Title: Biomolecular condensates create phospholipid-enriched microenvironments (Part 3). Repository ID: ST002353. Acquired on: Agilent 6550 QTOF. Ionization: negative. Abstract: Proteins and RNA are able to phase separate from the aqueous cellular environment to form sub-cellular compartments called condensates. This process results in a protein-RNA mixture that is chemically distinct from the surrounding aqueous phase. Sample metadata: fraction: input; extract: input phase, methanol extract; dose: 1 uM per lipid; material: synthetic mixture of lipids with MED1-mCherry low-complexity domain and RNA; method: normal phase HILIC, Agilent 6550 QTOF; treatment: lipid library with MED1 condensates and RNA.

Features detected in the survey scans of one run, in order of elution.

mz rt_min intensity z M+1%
223.134 1.50 2.1e4 - -
355.285 1.50 2.1e4 - -
499.102 1.50 1.5e4 - -
431.311 1.50 1.4e4 - -
193.088 1.50 1.3e4 - -
354.009 1.50 1.3e4 - -
313.238 1.52 3.9e4 - -
351.224 1.52 3.2e4 - -
351.178 1.52 2.7e4 - -
315.253 1.52 2.1e4 - -
285.207 1.52 2.0e4 - -
241.144 1.52 2.0e4 - -
418.272 1.52 2.0e4 - -
554.272 1.52 1.7e4 - -
347.007 1.52 1.6e4 - -
273.128 1.52 1.5e4 - -
341.196 1.52 1.3e4 - -
349.208 1.54 3.5e4 - -
385.178 1.54 2.9e4 - -
209.155 1.54 2.3e4 - -
365.201 1.54 1.8e4 - -
237.149 1.54 1.8e4 - -
219.103 1.54 1.8e4 - -
387.174 1.54 1.6e4 - -
436.279 1.54 1.5e4 - -
409.003 1.54 1.3e4 - -
185.014 1.54 1.3e4 - -
383.162 1.54 1.2e4 - -
327.215 1.54 1.2e4 - -
256.192 1.55 3.5e4 - -
369.185 1.55 3.0e4 - -
422.290 1.55 2.4e4 - -
408.307 1.55 2.2e4 - -
218.964 1.55 2.2e4 - -
346.160 1.55 2.1e4 - -
329.037 1.55 2.0e4 - -
363.163 1.55 1.8e4 - -
297.006 1.55 1.8e4 - -
365.153 1.55 1.7e4 - -
130.993 1.55 1.6e4 - -
420.024 1.55 1.4e4 - -
300.011 1.55 1.3e4 - -
484.022 1.55 1.3e4 - -
585.278 1.55 1.3e4 - -
294.985 1.55 1.2e4 - -
556.288 1.57 3.7e4 1 37
509.324 1.57 3.3e4 - -
308.185 1.57 2.8e4 - -
286.996 1.57 2.5e4 - -
421.284 1.57 2.0e4 - -
248.020 1.57 2.0e4 - -
327.254 1.57 2.0e4 - -
385.022 1.57 1.8e4 - -
380.978 1.57 1.8e4 - -
118.993 1.57 1.8e4 - -
424.019 1.57 1.7e4 - -
349.141 1.57 1.6e4 - -
301.029 1.57 1.6e4 - -
329.233 1.57 1.5e4 - -
359.004 1.57 1.5e4 - -
482.023 1.57 1.4e4 - -
239.059 1.57 1.2e4 - -
363.020 1.57 1.2e4 - -
423.022 1.57 1.1e4 - -
431.220 1.59 3.4e4 - -
213.077 1.59 3.3e4 - -
320.953 1.59 2.1e4 - -
621.130 1.59 2.1e4 - -
332.020 1.59 2.0e4 - -
171.066 1.59 2.0e4 - -
132.955 1.59 1.9e4 - -
347.014 1.59 1.7e4 - -
351.131 1.59 1.7e4 - -
135.971 1.59 1.6e4 - -
441.017 1.59 1.5e4 - -
310.105 1.59 1.5e4 - -
202.990 1.59 1.5e4 - -
373.011 1.59 1.4e4 - -
333.025 1.59 1.3e4 - -
358.020 1.59 1.3e4 - -
214.972 1.59 1.3e4 - -
424.987 1.60 3.1e4 - -
580.091 1.60 2.9e4 - -
374.928 1.60 2.9e4 - -
318.009 1.60 2.4e4 - -
314.067 1.60 2.3e4 - -
261.021 1.60 2.1e4 - -
308.027 1.60 2.0e4 - -
658.063 1.60 1.9e4 - -
316.040 1.60 1.9e4 - -
273.095 1.60 1.8e4 - -
465.045 1.60 1.7e4 - -
328.027 1.60 1.7e4 - -
132.900 1.60 1.5e4 - -
433.219 1.60 1.4e4 - -
162.021 1.60 1.4e4 - -
201.995 1.60 1.2e4 - -
1035.996 1.60 1.1e4 - -
264.015 1.60 1.1e4 - -
627.137 1.62 3.6e4 - -
328.169 1.62 3.0e4 - -
270.208 1.62 2.5e4 - -
941.209 1.62 2.1e4 - -
367.169 1.62 1.7e4 - -
401.173 1.62 1.4e4 - -
319.015 1.62 1.4e4 - -
319.115 1.62 1.3e4 - -
161.021 1.62 1.3e4 - -
225.009 1.62 1.1e4 - -
381.010 1.64 3.9e4 - -
340.045 1.64 3.8e4 - -
335.042 1.64 2.6e4 - -
213.007 1.64 2.6e4 - -
305.010 1.64 2.6e4 - -
342.025 1.64 2.0e4 - -
325.046 1.64 1.9e4 - -
200.001 1.64 1.8e4 - -
692.400 1.64 1.6e4 - -
411.016 1.64 1.6e4 - -
693.396 1.64 1.4e4 - -
456.023 1.65 3.8e4 - -
367.983 1.65 3.7e4 - -
366.992 1.65 3.5e4 - -
418.062 1.65 1.7e4 - -
352.979 1.67 3.4e4 - -
302.029 1.78 3.3e4 - -
342.003 1.78 2.7e4 - -
359.130 1.80 3.8e4 - -
276.008 1.83 2.8e4 - -
261.072 1.83 2.5e4 - -
252.942 1.85 3.3e4 - -
319.115 1.85 2.8e4 - -
257.925 1.88 2.8e4 - -
132.955 1.92 2.5e4 - -
261.016 1.92 2.4e4 - -
121.030 1.93 3.6e4 - -
289.257 1.93 3.4e4 - -
580.092 1.93 2.7e4 - -
394.057 1.93 2.3e4 - -
329.153 1.95 3.7e4 - -
173.056 1.95 3.6e4 - -
340.046 1.95 3.3e4 - -
252.016 1.95 3.3e4 - -
342.023 1.95 2.1e4 - -
235.006 1.97 2.2e4 - -
197.014 1.97 2.2e4 - -
358.055 1.98 3.9e4 - -
239.129 1.98 2.1e4 - -
248.020 1.98 2.0e4 - -
342.000 2.00 3.1e4 - -
328.168 2.00 2.8e4 - -
182.998 2.00 2.5e4 - -
316.044 2.00 2.4e4 - -
249.980 2.00 2.2e4 - -
228.161 2.02 3.0e4 - -
346.159 2.02 2.7e4 - -
307.031 2.02 1.9e4 - -
162.983 2.03 2.0e4 - -
280.151 2.05 3.2e4 - -
325.045 2.05 2.8e4 - -
276.932 2.07 2.9e4 - -
252.942 2.07 2.6e4 - -
243.179 2.08 3.5e4 - -
144.992 2.08 1.9e4 - -
341.270 2.08 1.8e4 - -
245.103 2.12 2.9e4 - -
168.983 2.13 3.4e4 - -
279.039 2.13 2.0e4 - -
249.978 2.13 1.9e4 - -
807.544 2.18 1.8e4 - -
359.131 2.18 1.8e4 - -
809.561 2.20 2.9e4 1 58
193.980 2.20 2.0e4 - -
342.004 2.23 2.9e4 - -
218.942 2.23 2.0e4 - -
87.973 2.25 2.8e4 - -
301.067 2.30 2.9e4 - -
89.970 2.33 1.9e4 - -
314.065 2.33 1.8e4 - -
321.967 2.36 1.4e4 - -
376.224 2.38 3.3e4 - -
244.053 2.38 3.0e4 - -
242.132 2.38 2.4e4 - -
411.036 2.38 1.7e4 - -
289.260 2.38 1.6e4 - -
239.067 2.38 1.4e4 - -
261.135 2.38 1.4e4 - -
215.034 2.40 3.2e4 - -
195.977 2.40 2.4e4 - -
214.031 2.40 2.3e4 - -
170.993 2.40 1.6e4 - -
393.277 2.40 1.5e4 - -
256.058 2.40 1.2e4 - -
214.048 2.43 2.4e4 - -
248.129 2.46 3.7e4 - -
176.057 2.48 2.3e4 - -
388.016 2.48 2.1e4 - -
309.017 2.48 1.5e4 - -
204.995 2.51 1.7e4 - -
232.041 2.51 1.7e4 - -
